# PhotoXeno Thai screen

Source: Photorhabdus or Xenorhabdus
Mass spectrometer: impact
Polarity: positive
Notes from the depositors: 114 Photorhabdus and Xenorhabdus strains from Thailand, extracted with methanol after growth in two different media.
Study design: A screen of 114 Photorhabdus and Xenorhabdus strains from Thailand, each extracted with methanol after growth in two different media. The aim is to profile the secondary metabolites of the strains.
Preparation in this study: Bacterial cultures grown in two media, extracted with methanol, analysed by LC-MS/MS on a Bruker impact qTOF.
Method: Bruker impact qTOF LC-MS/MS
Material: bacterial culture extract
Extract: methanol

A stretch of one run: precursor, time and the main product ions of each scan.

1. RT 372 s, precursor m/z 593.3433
mass/charge: 133.0852, 307.0572, 308.0605, 589.3121, 589.6496, 591.3182, 591.6522
I: 9, 100, 19, 4, 5, 27, 25

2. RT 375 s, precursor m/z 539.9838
mass/charge: 113.0578, 131.0694, 133.0850, 134.0884, 135.0725, 155.0697, 155.0983, 175.0968, 177.1123, 195.1228, 221.1380, 239.1487, 265.1644, 283.1746, 327.2003, 371.2277, 415.2540, 459.2793, 539.9847
I: 4, 6, 100, 6, 5, 5, 5, 5, 39, 6, 12, 7, 5, 9, 7, 5, 6, 4, 11

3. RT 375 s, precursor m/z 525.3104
mass/charge: 131.0693, 133.0852, 134.0892, 135.0726, 155.0990, 175.0977, 177.1119, 188.0995, 195.1217, 199.1253, 201.0556, 221.1380, 239.1494, 240.1384, 283.1750, 285.0761, 307.0581, 327.2003, 371.2264, 379.2452, 415.2559, 459.2823, 503.3066, 521.2833, 521.7810, 522.2818, 523.2305, 525.3069
I: 10, 100, 6, 8, 14, 7, 46, 6, 8, 7, 7, 11, 10, 13, 12, 19, 13, 8, 9, 8, 11, 8, 10, 7, 10, 6, 7, 16

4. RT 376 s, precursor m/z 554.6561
mass/charge: 131.0693, 133.0850, 134.0888, 155.0698, 157.0868, 175.0959, 177.1117, 195.1216, 221.1385, 239.1486, 265.1650, 283.1755, 307.0565, 327.2008, 371.2275, 415.2522, 459.2794, 503.3067, 554.6561
I: 6, 100, 6, 4, 4, 4, 40, 5, 9, 5, 4, 6, 8, 7, 6, 6, 5, 4, 12

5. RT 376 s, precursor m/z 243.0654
mass/charge: 103.0530, 105.0686, 106.0716, 173.0595, 240.1020
I: 11, 100, 9, 7, 11

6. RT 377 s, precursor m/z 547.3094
mass/charge: 133.0851, 155.0698, 166.0907, 175.0961, 177.1110, 195.1241, 210.1140, 221.1382, 239.1510, 243.1241, 261.1325, 265.1640, 283.1746, 285.0734, 286.1411, 287.1504, 307.0580, 309.1907, 331.1745, 332.6580, 349.1841, 393.2109, 481.2612, 525.2889, 526.2902, 544.3709, 545.2917, 545.6414
I: 100, 6, 8, 5, 35, 5, 5, 12, 7, 6, 5, 5, 6, 11, 8, 6, 10, 5, 9, 9, 6, 6, 6, 8, 7, 11, 12, 8

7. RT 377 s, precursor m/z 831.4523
mass/charge: 99.0425, 113.0589, 131.0683, 133.0852, 134.0889, 175.0962, 177.1123, 219.1218, 221.1373, 239.1488, 265.1631, 269.1373, 283.1756, 287.1508, 327.2013, 371.2272, 375.2007, 415.2527, 419.2275, 459.2815, 831.4553
I: 4, 6, 7, 100, 8, 9, 45, 5, 14, 7, 8, 4, 5, 4, 5, 6, 5, 5, 5, 4, 59

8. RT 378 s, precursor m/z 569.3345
mass/charge: 113.0584, 131.0692, 133.0851, 134.0885, 155.0702, 155.0981, 157.0855, 175.0960, 177.1121, 195.1224, 221.1380, 239.1493, 265.1648, 283.1748, 327.2003, 371.2282, 415.2540, 459.2793, 569.3342
I: 5, 10, 100, 5, 4, 7, 4, 6, 42, 6, 14, 6, 5, 6, 7, 6, 6, 5, 15

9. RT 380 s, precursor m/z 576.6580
mass/charge: 113.0586, 131.0699, 133.0852, 134.0884, 144.0760, 155.0694, 155.0989, 166.0898, 175.0987, 177.1116, 195.1223, 221.1404, 239.1485, 261.1300, 283.1755, 305.1565, 331.1760, 349.1820, 371.2266, 393.2084, 415.2515, 437.2351, 459.2803, 481.2630, 525.2867, 569.3167, 574.6356, 574.9763
I: 7, 11, 100, 9, 8, 6, 6, 9, 7, 51, 7, 17, 8, 6, 8, 7, 6, 7, 9, 7, 8, 12, 7, 12, 11, 10, 14, 14

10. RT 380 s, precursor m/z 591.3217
mass/charge: 111.0429, 131.0705, 133.0849, 144.0756, 147.0797, 155.0688, 155.0988, 166.0898, 175.0957, 177.1120, 188.1028, 199.0968, 221.1389, 239.1501, 287.1477, 305.1550, 331.1746, 349.1813, 393.2068, 437.2346, 481.2628, 525.2887, 569.3159, 583.9916, 584.3268, 589.3130, 589.6500, 591.3188
I: 4, 3, 73, 8, 3, 3, 3, 5, 3, 27, 7, 4, 11, 4, 5, 6, 5, 4, 5, 8, 10, 8, 7, 7, 5, 18, 14, 100

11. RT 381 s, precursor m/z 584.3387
mass/charge: 95.0479, 113.0580, 131.0695, 133.0852, 134.0880, 155.0985, 157.0858, 175.0959, 177.1122, 195.1231, 221.1374, 239.1495, 265.1651, 283.1764, 327.2016, 371.2260, 415.2529, 459.2800, 584.3398
I: 4, 6, 6, 100, 6, 7, 5, 7, 41, 5, 12, 8, 6, 8, 6, 6, 6, 5, 10

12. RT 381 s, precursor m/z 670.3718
mass/charge: 102.0664, 117.0895, 124.0795, 131.0691, 133.0851, 134.0880, 144.0750, 146.0935, 155.0986, 168.1066, 175.0975, 177.1122, 178.1162, 199.1255, 221.1385, 243.1512, 265.1640, 430.1466, 620.6728, 621.0049, 621.3406, 670.3703
I: 19, 6, 21, 10, 100, 5, 6, 12, 16, 7, 5, 58, 6, 23, 22, 14, 13, 5, 6, 6, 4, 24

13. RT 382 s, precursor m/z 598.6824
mass/charge: 113.0587, 131.0692, 133.0852, 134.0885, 155.0990, 175.0971, 177.1120, 219.1226, 221.1392, 239.1499, 265.1646, 283.1755, 311.1251, 312.1289, 327.2004, 371.2260, 415.2531, 459.2807, 598.6813
I: 6, 7, 100, 6, 5, 5, 48, 4, 12, 6, 5, 6, 40, 9, 5, 7, 4, 5, 11

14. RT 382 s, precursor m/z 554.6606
mass/charge: 133.0852, 155.0989, 177.1119, 221.1387, 229.0874, 250.1430, 268.1523, 269.1566, 271.1330, 320.1878
I: 25, 5, 11, 4, 7, 5, 100, 12, 39, 10

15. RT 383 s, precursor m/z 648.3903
mass/charge: 120.0658, 133.0855, 144.0761, 147.0804, 166.0900, 175.0950, 177.1118, 221.1385, 228.1589, 246.1701, 254.1425, 265.1648, 271.1320, 272.1403, 320.1888, 341.0971, 359.1048, 360.1093, 377.1200, 393.2076, 401.1182, 430.1441, 431.1432, 437.2397, 481.2624, 525.2861, 569.3105, 646.3328
I: 17, 100, 14, 22, 15, 8, 41, 16, 9, 22, 7, 8, 26, 8, 14, 20, 23, 9, 14, 16, 17, 9, 8, 10, 15, 8, 11, 10

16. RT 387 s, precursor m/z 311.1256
mass/charge: 97.0636, 97.9889, 105.0319, 106.0635, 107.0497, 107.0843, 109.9903, 115.9771, 120.0821, 122.0959, 123.0441, 127.0179, 133.0757, 135.1157, 137.0214, 145.0278, 148.1001, 151.0724, 164.0480, 171.0607, 178.0725, 189.1392, 223.1341, 229.0844, 268.0601, 291.2057, 309.0810, 309.2209
I: 27, 45, 100, 30, 25, 21, 32, 19, 18, 18, 28, 34, 37, 29, 17, 19, 18, 21, 20, 18, 16, 46, 22, 23, 26, 76, 19, 16

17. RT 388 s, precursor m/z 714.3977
mass/charge: 102.0671, 124.0792, 131.0693, 133.0601, 133.0848, 147.0803, 155.0963, 177.1123, 199.1249, 221.1392, 265.1704, 268.1036, 268.1545, 271.1340, 286.1642, 287.1787, 303.1923, 304.1912, 309.1941, 325.1737, 326.1775, 401.1169, 430.1429, 466.2066, 496.1116, 511.6068, 710.5258, 711.5332
I: 33, 19, 10, 20, 100, 31, 27, 71, 19, 17, 9, 9, 18, 16, 20, 11, 69, 16, 10, 34, 17, 9, 21, 10, 12, 9, 13, 12

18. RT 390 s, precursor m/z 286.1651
mass/charge: 96.0874, 97.0633, 103.0532, 105.0333, 105.0673, 115.0519, 117.0718, 122.0975, 129.0696, 135.1178, 165.0708, 173.0600, 192.0784, 201.0527, 210.0908, 211.0955, 214.0600, 219.0682, 237.0783, 238.0862, 239.0871, 240.0696, 241.0735, 244.0643, 269.0686, 270.0569, 283.1989, 284.0924
I: 4, 8, 6, 4, 20, 6, 6, 4, 7, 5, 6, 9, 5, 7, 12, 6, 5, 6, 36, 100, 16, 7, 5, 6, 19, 5, 4, 31

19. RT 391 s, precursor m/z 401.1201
mass/charge: 107.0480, 115.0530, 117.0687, 119.0846, 120.0883, 128.0609, 129.0682, 132.0563, 145.0645, 147.0796, 148.0824, 155.0847, 183.0806, 224.0838, 225.0892, 253.1222, 254.1249
I: 23, 8, 10, 56, 4, 5, 7, 9, 6, 100, 8, 18, 5, 13, 7, 38, 7

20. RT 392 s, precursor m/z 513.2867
mass/charge: 102.0662, 117.0899, 124.0795, 131.0696, 133.0853, 134.0874, 144.0759, 146.0933, 155.0982, 166.0900, 168.1074, 175.0961, 177.1120, 178.1163, 188.1027, 190.1199, 199.1248, 210.1158, 221.1389, 232.1297, 243.1487, 254.1418, 265.1656, 276.1545, 287.1694, 301.8426, 511.2757, 513.2838
I: 20, 10, 28, 6, 100, 8, 42, 21, 26, 48, 6, 5, 59, 6, 42, 7, 16, 25, 28, 26, 14, 12, 9, 7, 5, 5, 7, 29

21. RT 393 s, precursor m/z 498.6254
mass/charge: 102.0676, 103.0377, 124.0786, 133.0615, 133.0857, 135.0909, 155.0989, 157.0623, 166.0913, 167.0893, 177.1130, 188.1029, 199.1265, 221.1381, 232.1295, 250.0889, 250.1411, 265.1641, 271.1298, 351.1404, 352.1641, 354.0607, 379.2422, 397.1454, 397.6521, 449.1915, 450.1958, 467.2069
I: 15, 19, 35, 23, 100, 21, 44, 27, 21, 16, 42, 26, 32, 28, 22, 16, 15, 17, 24, 17, 14, 14, 18, 15, 21, 62, 27, 15

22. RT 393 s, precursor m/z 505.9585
mass/charge: 102.0661, 111.0707, 124.0796, 133.0626, 133.0853, 134.0888, 146.0928, 155.0983, 168.1065, 175.0954, 177.1122, 178.1156, 190.1187, 199.1247, 221.1385, 243.1519, 265.1660, 309.1889, 473.1503
I: 32, 7, 28, 6, 100, 8, 18, 42, 12, 4, 55, 5, 6, 25, 30, 17, 13, 4, 5

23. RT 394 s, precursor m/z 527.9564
mass/charge: 102.0662, 117.0901, 124.0800, 131.0689, 133.0852, 144.0761, 146.0926, 155.0989, 166.0902, 168.1067, 175.0966, 177.1123, 178.1146, 188.1029, 190.1203, 199.1244, 210.1168, 221.1387, 232.1295, 243.1528, 254.1420, 265.1635, 276.1556, 287.1684, 298.1686, 301.8438, 302.1772, 527.9624
I: 32, 8, 25, 6, 100, 52, 18, 23, 57, 10, 6, 70, 5, 41, 6, 26, 24, 25, 21, 10, 16, 14, 9, 11, 4, 6, 4, 12

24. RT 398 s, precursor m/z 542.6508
mass/charge: 102.0658, 103.0374, 124.0793, 131.0693, 133.0854, 144.0757, 146.0934, 155.0981, 157.0637, 166.0901, 168.1071, 177.1123, 178.1158, 188.1034, 190.1220, 199.1258, 210.1163, 221.1388, 232.1303, 243.1499, 254.1423, 265.1638, 276.1563, 281.0775, 287.1682, 301.8413, 309.1899, 540.9982
I: 35, 6, 42, 9, 100, 43, 22, 31, 24, 49, 9, 78, 6, 26, 7, 16, 30, 25, 21, 19, 15, 14, 12, 6, 10, 5, 5, 7

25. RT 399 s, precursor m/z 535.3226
mass/charge: 102.0663, 111.0712, 117.0904, 123.0593, 124.0793, 131.0708, 133.0853, 134.0896, 144.0742, 146.0927, 155.0984, 157.0639, 166.0881, 168.1071, 177.1118, 178.1147, 188.1035, 190.1182, 199.1257, 210.1136, 221.1379, 243.1531, 265.1637, 281.0789, 309.1932, 353.2167, 449.1882, 473.1535
I: 44, 7, 7, 4, 26, 6, 100, 7, 4, 19, 41, 8, 5, 9, 65, 9, 4, 7, 25, 6, 44, 16, 22, 12, 7, 6, 4, 6

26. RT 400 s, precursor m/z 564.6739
mass/charge: 102.0662, 111.0717, 117.0895, 124.0796, 133.0851, 134.0889, 144.0764, 146.0928, 155.0984, 168.1065, 177.1120, 178.1153, 190.1204, 199.1250, 221.1385, 243.1516, 265.1635, 287.1758, 309.1899
I: 34, 6, 6, 40, 100, 6, 5, 25, 50, 12, 73, 6, 5, 35, 40, 23, 16, 4, 6

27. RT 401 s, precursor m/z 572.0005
mass/charge: 102.0664, 117.0899, 124.0802, 131.0694, 133.0855, 134.0891, 144.0765, 146.0928, 155.0980, 166.0900, 168.1067, 175.0966, 177.1122, 188.1032, 199.1254, 210.1154, 221.1385, 232.1286, 243.1505, 254.1417, 257.8168, 265.1647, 276.1558, 287.1695, 298.1689, 301.8412, 320.1806, 331.1960
I: 19, 7, 24, 5, 100, 5, 37, 19, 25, 34, 14, 5, 50, 38, 18, 25, 34, 23, 16, 17, 6, 14, 11, 7, 5, 6, 5, 7

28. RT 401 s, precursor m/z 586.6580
mass/charge: 102.0663, 117.0900, 124.0798, 131.0686, 133.0852, 134.0892, 144.0760, 146.0932, 155.0985, 166.0901, 168.1071, 177.1122, 188.1030, 190.1196, 199.1246, 210.1155, 221.1378, 232.1298, 243.1503, 254.1425, 265.1646, 276.1551, 287.1681, 298.1691, 301.8452, 309.1913, 585.0026, 586.6600
I: 24, 10, 24, 7, 100, 6, 41, 23, 22, 55, 15, 59, 40, 6, 19, 25, 30, 26, 12, 14, 16, 12, 7, 7, 6, 6, 9, 83

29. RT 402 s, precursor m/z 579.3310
mass/charge: 102.0662, 111.0718, 117.0899, 124.0799, 131.0703, 133.0852, 134.0886, 144.0765, 146.0932, 155.0986, 166.0898, 168.1069, 177.1122, 199.1252, 221.1391, 243.1516, 265.1644, 309.1904
I: 32, 5, 7, 30, 4, 100, 7, 7, 25, 47, 7, 9, 65, 35, 37, 19, 17, 7

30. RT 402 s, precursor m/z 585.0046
mass/charge: 102.0658, 124.0797, 131.0701, 133.0849, 134.0888, 144.0759, 146.0932, 155.0980, 166.0900, 168.1073, 177.1121, 188.1031, 190.1195, 199.1250, 210.1163, 221.1382, 232.1296, 243.1514, 254.1421, 265.1643, 276.1557, 287.1710, 298.1691, 301.8435, 302.1760, 309.1908, 331.1938, 393.2082
I: 27, 29, 5, 100, 8, 41, 25, 26, 51, 8, 61, 39, 6, 22, 19, 32, 18, 15, 18, 13, 8, 7, 4, 4, 4, 5, 4, 5

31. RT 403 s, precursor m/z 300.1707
mass/charge: 95.0590, 95.0841, 98.9829, 105.0682, 109.0755, 116.0335, 117.0690, 134.0426, 147.0432, 157.0657, 165.1021, 173.0047, 173.0597, 191.0176, 211.0751, 226.0609, 239.0698, 240.0749, 285.0743, 285.1462, 298.0710, 300.1700
I: 27, 7, 100, 15, 8, 5, 14, 4, 6, 5, 18, 7, 7, 6, 9, 8, 53, 7, 7, 8, 5, 22

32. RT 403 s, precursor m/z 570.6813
mass/charge: 102.0634, 103.0383, 117.0905, 123.0596, 124.0794, 131.0695, 133.0858, 134.0892, 144.0765, 146.0934, 155.0992, 166.0903, 168.1086, 177.1126, 178.1150, 188.1044, 190.1187, 199.1253, 210.1159, 211.1126, 221.1386, 232.1294, 243.1513, 254.1414, 265.1665, 287.1261, 291.1514, 425.4685
I: 7, 12, 11, 11, 39, 11, 100, 12, 20, 36, 24, 20, 13, 43, 8, 27, 9, 23, 21, 9, 46, 9, 9, 12, 14, 19, 9, 7

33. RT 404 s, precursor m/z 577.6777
mass/charge: 102.0664, 111.0723, 117.0897, 124.0795, 131.0688, 133.0850, 144.0783, 146.0925, 155.0983, 168.1061, 175.0975, 177.1116, 190.1208, 199.1248, 221.1377, 243.1512, 265.1647, 287.1254, 309.1893
I: 23, 5, 6, 35, 6, 100, 6, 26, 44, 14, 6, 73, 4, 32, 43, 20, 19, 6, 8

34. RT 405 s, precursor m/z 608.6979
mass/charge: 102.0662, 117.0896, 124.0799, 131.0692, 133.0851, 144.0759, 146.0930, 155.0984, 166.0899, 168.1072, 177.1122, 188.1026, 190.1196, 199.1253, 210.1161, 221.1384, 232.1296, 243.1514, 254.1427, 265.1645, 287.1792, 304.1744, 309.1904, 608.6891
I: 31, 6, 32, 6, 100, 7, 22, 37, 10, 9, 61, 9, 6, 28, 6, 35, 6, 23, 4, 18, 5, 8, 7, 4

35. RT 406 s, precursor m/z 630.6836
mass/charge: 102.0668, 117.0899, 124.0793, 133.0851, 134.0882, 144.0763, 146.0927, 155.0984, 166.0898, 168.1066, 177.1121, 188.1030, 190.1192, 199.1244, 210.1160, 221.1381, 232.1293, 243.1507, 254.1426, 257.8155, 265.1644, 276.1554, 301.8426, 309.1917, 326.1570, 327.1599, 629.0291, 630.6849
I: 11, 8, 15, 65, 5, 31, 8, 12, 31, 4, 40, 35, 3, 10, 17, 25, 18, 6, 14, 4, 5, 9, 4, 3, 59, 11, 13, 100

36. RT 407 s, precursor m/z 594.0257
mass/charge: 102.0664, 111.0702, 117.0904, 123.0586, 124.0796, 131.0694, 133.0851, 144.0753, 146.0939, 155.0983, 166.0890, 168.1073, 175.0965, 177.1122, 199.1246, 210.1158, 219.1197, 221.1378, 243.1521, 265.1638, 309.1874, 326.1578, 327.1602, 592.2632
I: 25, 6, 6, 5, 40, 8, 81, 4, 17, 35, 6, 10, 5, 46, 17, 5, 6, 20, 21, 14, 7, 100, 22, 4

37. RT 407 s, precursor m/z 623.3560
mass/charge: 102.0662, 117.0900, 124.0796, 131.0697, 133.0851, 134.0888, 144.0763, 146.0929, 155.0984, 166.0895, 168.1070, 175.0956, 177.1121, 188.1022, 190.1203, 199.1253, 210.1159, 221.1381, 232.1285, 243.1515, 254.1424, 265.1646, 287.1772, 309.1904
I: 29, 7, 31, 6, 100, 5, 6, 23, 32, 10, 11, 5, 64, 6, 5, 26, 7, 36, 5, 19, 5, 21, 4, 8

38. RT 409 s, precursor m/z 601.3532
mass/charge: 102.0645, 103.0369, 115.0737, 123.0595, 124.0819, 131.0666, 133.0860, 144.0755, 146.0924, 155.0869, 166.0898, 177.1117, 178.1170, 183.0804, 188.1036, 199.1254, 219.1163, 221.1383, 232.1295, 243.1513, 265.1643, 326.1564, 340.2611, 354.2774, 417.1829, 467.3555, 499.5242, 499.7762
I: 23, 12, 11, 14, 20, 12, 100, 21, 18, 15, 41, 67, 16, 31, 24, 35, 13, 25, 23, 11, 18, 35, 15, 14, 27, 15, 11, 14

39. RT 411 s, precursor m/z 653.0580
mass/charge: 102.0664, 111.0713, 117.0900, 124.0798, 131.0696, 133.0852, 134.0891, 144.0766, 146.0930, 155.0981, 166.0900, 168.1071, 175.0970, 177.1119, 178.1148, 188.1029, 190.1210, 199.1251, 210.1161, 221.1385, 232.1299, 243.1520, 254.1433, 265.1636, 276.1559, 287.1785, 309.1892
I: 39, 5, 9, 26, 9, 100, 5, 8, 20, 39, 7, 9, 6, 69, 5, 6, 5, 32, 6, 43, 5, 21, 4, 20, 4, 5, 7

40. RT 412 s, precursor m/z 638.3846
mass/charge: 102.0663, 111.0721, 113.0588, 117.0900, 123.0585, 124.0791, 131.0691, 133.0852, 134.0891, 146.0932, 155.0990, 168.1062, 175.0957, 177.1119, 178.1152, 188.1027, 190.1201, 199.1251, 221.1387, 243.1511, 254.1431, 261.1575, 265.1642, 287.1823, 309.1904, 353.2167, 397.2433
I: 33, 6, 5, 8, 5, 37, 9, 100, 7, 17, 38, 15, 10, 79, 5, 5, 7, 31, 46, 19, 4, 4, 21, 7, 12, 4, 4

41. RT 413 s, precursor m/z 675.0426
mass/charge: 102.0659, 117.0897, 124.0804, 133.0850, 134.0891, 144.0763, 146.0929, 155.0987, 166.0901, 168.1071, 175.0966, 177.1118, 188.1029, 199.1249, 210.1161, 221.1392, 232.1288, 243.1511, 254.1434, 261.1591, 265.1654, 276.1550, 298.1695, 301.8415, 392.2563, 673.0530, 673.3932, 675.0480
I: 28, 11, 19, 100, 6, 33, 18, 13, 43, 10, 7, 52, 31, 14, 21, 34, 18, 17, 20, 7, 12, 15, 6, 6, 6, 8, 6, 50

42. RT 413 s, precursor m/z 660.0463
mass/charge: 102.0662, 117.0904, 124.0801, 131.0704, 133.0849, 134.0890, 144.0771, 146.0924, 155.0976, 164.1055, 166.0896, 168.1071, 177.1122, 188.1025, 190.1189, 199.1245, 210.1160, 221.1386, 232.1291, 243.1507, 254.1429, 261.1584, 265.1642, 276.1559, 301.8408, 309.1924, 392.2541, 449.1925
I: 16, 7, 21, 7, 100, 6, 33, 12, 18, 6, 38, 11, 66, 28, 10, 22, 14, 31, 30, 10, 13, 9, 18, 6, 7, 12, 15, 11

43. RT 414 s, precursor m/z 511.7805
mass/charge: 102.0663, 111.0719, 117.0902, 124.0799, 131.0697, 133.0851, 134.0884, 144.0760, 146.0931, 155.0985, 166.0899, 168.1068, 177.1122, 188.1031, 190.1197, 199.1251, 210.1169, 221.1382, 232.1288, 243.1510, 265.1646, 511.7807
I: 46, 5, 4, 55, 6, 100, 6, 8, 34, 35, 9, 13, 64, 9, 7, 22, 4, 27, 5, 12, 11, 7

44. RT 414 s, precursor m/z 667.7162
mass/charge: 102.0657, 117.0899, 124.0794, 131.0693, 133.0853, 134.0888, 144.0780, 146.0934, 155.0978, 166.0893, 168.1066, 175.0967, 177.1124, 188.1015, 190.1199, 199.1257, 221.1391, 232.1287, 243.1519, 265.1645, 309.1907, 353.2188
I: 29, 9, 23, 8, 100, 5, 4, 16, 37, 6, 8, 6, 53, 4, 8, 28, 34, 6, 24, 15, 5, 4

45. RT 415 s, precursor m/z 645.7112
mass/charge: 102.0655, 117.0895, 123.0591, 124.0793, 133.0850, 144.0742, 146.0932, 147.0810, 155.0864, 166.0934, 167.0865, 168.1080, 177.1131, 188.1030, 199.1264, 210.1172, 221.1360, 233.7889, 243.1505, 261.1607, 265.1629, 269.1339, 276.1604, 334.8284, 449.1943, 450.1981, 485.2946, 537.5504
I: 38, 17, 18, 39, 100, 24, 16, 15, 19, 50, 30, 23, 58, 27, 34, 28, 61, 16, 38, 18, 18, 15, 24, 16, 20, 15, 19, 15

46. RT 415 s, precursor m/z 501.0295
mass/charge: 102.0661, 111.0712, 117.0896, 124.0796, 133.0851, 134.0881, 144.0757, 146.0925, 155.0982, 166.0897, 168.1066, 177.1115, 188.1026, 190.1196, 199.1250, 210.1174, 221.1389, 243.1508, 265.1639, 309.1887, 485.1708
I: 57, 8, 4, 59, 100, 5, 8, 38, 45, 5, 14, 80, 6, 8, 44, 5, 31, 16, 13, 6, 13

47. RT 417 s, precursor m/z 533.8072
mass/charge: 102.0660, 111.0715, 117.0901, 124.0798, 131.0692, 133.0851, 134.0880, 144.0764, 146.0932, 155.0984, 166.0901, 168.1071, 177.1123, 178.1154, 188.1031, 190.1201, 199.1255, 210.1158, 221.1382, 232.1292, 243.1515, 265.1647, 309.1913
I: 40, 5, 5, 45, 5, 100, 6, 9, 30, 36, 9, 15, 64, 5, 8, 7, 24, 6, 27, 5, 14, 11, 5

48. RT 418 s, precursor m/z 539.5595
mass/charge: 102.0663, 111.0718, 117.0895, 124.0796, 131.0701, 133.0851, 134.0887, 144.0763, 146.0930, 155.0983, 166.0900, 168.1073, 177.1120, 188.1035, 190.1210, 199.1247, 210.1164, 221.1387, 232.1288, 243.1504, 254.1431, 257.8151, 265.1639, 276.1559, 287.1682, 298.1689
I: 36, 4, 7, 43, 5, 100, 8, 30, 28, 30, 33, 16, 63, 29, 5, 22, 18, 28, 14, 10, 12, 4, 11, 7, 5, 4

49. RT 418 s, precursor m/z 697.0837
mass/charge: 102.0663, 113.0586, 117.0900, 124.0801, 133.0850, 134.0872, 144.0759, 146.0930, 147.0790, 155.0984, 166.0898, 168.1060, 175.0965, 177.1122, 178.1161, 188.1073, 190.1209, 199.1252, 219.1211, 221.1388, 243.1511, 254.1420, 265.1650, 281.0782, 353.2175, 397.2435, 467.3553, 697.0839
I: 23, 5, 12, 25, 100, 6, 10, 30, 10, 31, 9, 13, 8, 53, 8, 5, 12, 32, 5, 46, 15, 8, 17, 6, 7, 5, 7, 5

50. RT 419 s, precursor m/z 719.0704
mass/charge: 102.0668, 117.0893, 124.0792, 133.0852, 135.0902, 144.0758, 146.0927, 155.0987, 166.0895, 168.1057, 175.0959, 177.1116, 178.1175, 188.1034, 199.1260, 210.1162, 221.1390, 232.1302, 243.1507, 254.1429, 265.1656, 276.1551, 287.1292, 287.1738, 301.0678, 320.1814, 717.0895, 719.0701
I: 12, 11, 20, 100, 7, 40, 24, 27, 34, 13, 7, 45, 8, 40, 14, 29, 30, 29, 14, 11, 14, 14, 9, 9, 13, 9, 8, 46

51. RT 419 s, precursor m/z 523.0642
mass/charge: 102.0659, 103.0376, 111.0707, 117.0906, 124.0796, 133.0850, 134.0897, 144.0763, 146.0936, 155.0976, 166.0905, 168.1077, 175.0963, 177.1119, 178.1160, 188.1033, 190.1200, 199.1246, 210.1169, 212.1335, 221.1384, 243.1517, 262.1198, 265.1643, 287.1275, 309.1901, 326.2425
I: 41, 5, 9, 7, 40, 100, 8, 7, 38, 47, 8, 16, 5, 65, 4, 9, 10, 29, 8, 5, 31, 10, 5, 12, 20, 5, 5
